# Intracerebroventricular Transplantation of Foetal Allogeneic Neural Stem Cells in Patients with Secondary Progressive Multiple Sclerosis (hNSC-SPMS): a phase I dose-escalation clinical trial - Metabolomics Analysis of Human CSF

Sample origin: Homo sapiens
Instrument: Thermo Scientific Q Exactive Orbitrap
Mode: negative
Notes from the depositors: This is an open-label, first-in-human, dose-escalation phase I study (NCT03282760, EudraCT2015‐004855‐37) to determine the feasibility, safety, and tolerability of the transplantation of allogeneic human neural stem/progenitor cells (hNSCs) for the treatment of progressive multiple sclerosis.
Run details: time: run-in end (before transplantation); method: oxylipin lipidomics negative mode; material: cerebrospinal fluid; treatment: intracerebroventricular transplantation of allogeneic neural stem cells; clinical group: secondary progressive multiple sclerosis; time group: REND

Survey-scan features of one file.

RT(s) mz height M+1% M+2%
159 485.9780 2.8e4 - -
160 249.9781 2.1e5 - -
160 152.9672 4.0e4 - -
160 384.0640 3.4e4 - -
160 152.0707 2.0e4 - -
161 362.2550 2.8e4 - -
161 237.1107 2.0e4 - -
163 221.9829 2.5e4 - -
163 339.1815 5.4e4 - -
164 443.1714 2.8e4 - -
164 369.1743 2.5e4 - -
164 223.3756 2.0e4 - -
166 215.1285 1.3e5 13 -
166 127.0388 2.7e4 - -
166 453.2111 2.2e4 - -
166 431.2289 1.1e5 25 -
166 245.0832 4.4e4 - -
167 239.9493 2.2e4 - -
168 161.8932 4.1e4 - -
168 310.1639 6.6e4 - -
168 264.1584 2.4e4 - -
168 225.1494 2.1e4 - -
169 237.0439 3.4e4 - -
169 170.8324 2.2e4 - -
169 118.9257 5.5e4 - -
169 239.9030 3.5e4 - -
169 166.0499 2.3e4 - -
170 226.9867 7.7e4 - -
170 127.0387 3.0e4 - -
170 201.1491 3.1e4 - -
170 118.9256 5.2e4 - -
171 300.0257 1.7e5 - -
171 225.0073 1.2e5 - -
171 301.0234 1.2e5 - -
171 367.0140 5.7e4 - -
171 345.0323 5.5e4 - -
171 353.0140 5.0e4 - -
171 443.1714 3.5e4 - -
171 339.9196 3.1e4 - -
171 355.0107 2.1e4 - -
171 329.9010 2.4e4 - -
172 158.8922 4.0e4 - -
173 116.9198 4.5e4 - -
173 115.9195 3.2e5 - -
173 251.0961 2.9e4 - -
174 369.1743 4.1e4 - -
175 127.0388 2.9e4 - -
177 419.0518 2.4e4 - -
177 229.0617 1.4e5 14 -
177 375.0266 4.4e4 - -
177 228.0537 3.4e4 - -
177 364.9981 2.8e4 - -
177 291.0451 2.7e4 - -
178 304.0399 4.6e4 - -
180 273.1710 6.7e4 - -
181 118.9256 5.3e4 - -
181 127.0387 2.7e4 - -
181 304.9646 2.5e4 - -
181 221.0817 2.0e5 14 -
181 289.0696 4.0e4 - -
181 165.0912 2.1e4 - -
182 282.9952 6.9e4 - -
182 303.0026 6.0e4 - -
182 347.0114 5.7e4 - -
182 613.3597 3.9e4 - -
182 302.0051 9.0e4 - -
182 281.1371 4.3e4 - -
182 211.1335 3.0e4 - -
183 299.1865 3.2e4 - -
184 362.1727 2.1e4 - -
184 317.1971 2.3e4 - -
185 375.0247 2.3e5 27 17
185 357.0141 1.0e5 30 16
185 287.0449 2.3e4 - -
186 229.1443 1.2e5 - -
186 403.9461 1.1e5 26 45
186 351.0347 1.1e5 18 43
186 291.0161 8.7e4 - -
186 300.0435 5.4e4 - -
186 316.0571 4.8e4 - -
186 385.0215 4.0e4 - -
186 439.1530 3.7e4 34 38
186 301.0406 2.3e4 - -
186 176.9615 2.1e4 - -
187 315.0581 2.3e5 - -
187 413.9748 7.5e4 22 -
187 317.0543 3.2e4 - -
187 359.0221 2.8e4 - -
187 365.0348 2.6e4 - -
187 371.9754 2.1e4 - -
187 288.9366 2.1e4 - -
187 239.0922 8.7e4 - -
187 118.9256 5.2e4 - -
187 195.1021 2.9e4 - -
187 127.0387 2.6e4 - -
188 249.1132 5.9e4 - -
188 743.1403 3.2e4 - -
188 118.9256 5.4e4 - -
189 175.9587 3.3e4 - -
189 256.1919 2.1e4 - -
